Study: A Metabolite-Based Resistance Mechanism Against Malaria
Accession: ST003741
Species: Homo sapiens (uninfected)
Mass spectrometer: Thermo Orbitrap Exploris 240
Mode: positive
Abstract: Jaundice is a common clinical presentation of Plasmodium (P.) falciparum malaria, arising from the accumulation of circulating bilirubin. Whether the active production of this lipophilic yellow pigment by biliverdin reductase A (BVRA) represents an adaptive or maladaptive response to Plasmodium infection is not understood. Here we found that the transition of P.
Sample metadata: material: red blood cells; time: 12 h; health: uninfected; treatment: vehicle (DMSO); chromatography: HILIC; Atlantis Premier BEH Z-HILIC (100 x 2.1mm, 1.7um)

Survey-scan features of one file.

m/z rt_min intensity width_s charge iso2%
352.233 1.34 5.0e4 19 - -
253.264 1.35 9.3e4 19 - -
540.446 1.35 4.9e4 34 1 -
131.081 1.37 4.1e5 5 - -
81.045 1.37 3.7e5 6 - -
110.071 1.37 1.3e5 6 - -
127.086 1.37 1.0e5 6 - -
72.068 1.37 4.8e4 8 - -
315.134 1.38 1.5e5 6 1 -
332.138 1.38 8.6e4 8 - -
310.222 1.38 6.8e4 7 - -
144.982 1.40 2.1e5 10 - -
344.227 1.41 2.6e5 9 1 -
328.233 1.41 2.6e5 6 1 -
287.080 1.41 1.5e5 134 - -
388.254 1.41 1.5e5 14 1 12
432.280 1.41 1.3e5 15 1 -
146.980 1.41 9.5e4 13 - -
476.306 1.41 8.5e4 14 1 -
520.332 1.41 6.3e4 17 - -
214.253 1.41 5.5e4 15 - -
212.091 1.43 4.9e5 4 1 -
414.357 1.43 3.8e5 3 - -
654.131 1.43 3.4e5 4 1 26
283.175 1.43 2.9e5 6 1 -
318.300 1.43 2.8e5 4 1 -
393.165 1.43 2.3e5 5 1 -
198.076 1.43 1.9e5 4 - -
228.268 1.43 9.1e4 18 - -
321.131 1.43 5.5e4 6 - -
305.157 1.43 4.9e4 6 - -
274.274 1.44 5.1e5 5 1 -
131.162 1.44 4.2e5 3 - -
261.130 1.44 3.2e5 4 - -
386.326 1.44 3.1e5 4 - -
170.117 1.44 3.0e5 4 - -
277.104 1.44 2.4e5 4 - -
167.154 1.44 2.1e5 6 1 -
188.128 1.44 2.0e5 4 - -
619.163 1.44 1.9e5 7 1 -
370.295 1.44 7.6e4 3 - -
61.011 1.44 6.6e4 19 - -
328.213 1.44 5.6e4 8 - -
182.985 1.46 2.9e5 8 - -
141.958 1.46 7.3e4 8 - -
113.071 1.47 4.2e5 6 - -
60.044 1.47 4.2e5 7 - -
131.081 1.47 4.0e5 4 - -
217.104 1.47 3.7e5 5 1 -
212.149 1.47 3.3e5 5 - -
233.078 1.47 3.2e5 5 - -
284.187 1.47 3.2e5 5 - -
110.071 1.47 2.5e5 4 - -
87.091 1.47 2.1e5 4 - -
68.464 1.47 1.2e5 4 - -
89.059 1.47 9.8e4 5 - -
133.086 1.47 9.3e4 6 - -
283.191 1.47 6.6e4 4 - -
177.112 1.47 6.6e4 5 - -
100.063 1.47 4.9e4 6 - -
194.117 1.49 8.0e4 10 - -
261.111 1.49 7.6e4 4 - -
182.190 1.49 6.6e4 7 - -
76.039 1.51 4.5e5 6 - -
697.211 1.51 6.3e4 5 - -
288.216 1.52 8.7e4 4 - -
661.234 1.54 1.4e5 7 - -
648.166 1.54 4.9e4 6 - -
76.039 1.55 4.7e5 11 - -
661.173 1.55 3.7e5 9 1 -
186.221 1.55 3.0e5 7 1 -
90.055 1.55 2.5e5 32 - -
660.166 1.55 1.5e5 5 - -
341.243 1.55 1.1e5 5 - -
803.296 1.55 6.6e4 8 - -
128.118 1.57 4.4e5 8 - -
99.055 1.57 4.0e5 6 - -
87.091 1.57 3.2e5 5 - -
157.035 1.57 2.9e5 3 - -
140.082 1.57 2.8e5 9 - -
363.118 1.57 2.5e5 4 - -
68.049 1.57 1.7e5 9 - -
286.201 1.57 1.6e5 4 - -
95.060 1.57 1.4e5 10 - -
126.102 1.57 1.4e5 5 - -
109.076 1.57 1.4e5 9 - -
96.068 1.57 1.1e5 11 - -
380.337 1.57 1.1e5 27 1 -
70.065 1.57 1.1e5 9 - -
87.055 1.57 9.2e4 11 - -
112.087 1.57 8.9e4 11 - -
68.243 1.57 8.6e4 15 - -
149.082 1.57 7.9e4 10 - -
125.071 1.57 6.8e4 17 - -
119.081 1.57 6.2e4 8 - -
288.253 1.57 6.0e4 71 - -
179.092 1.57 4.8e4 13 - -
86.073 1.57 4.7e4 11 - -
510.355 1.58 4.7e5 3 - -
520.339 1.58 4.4e5 3 - -
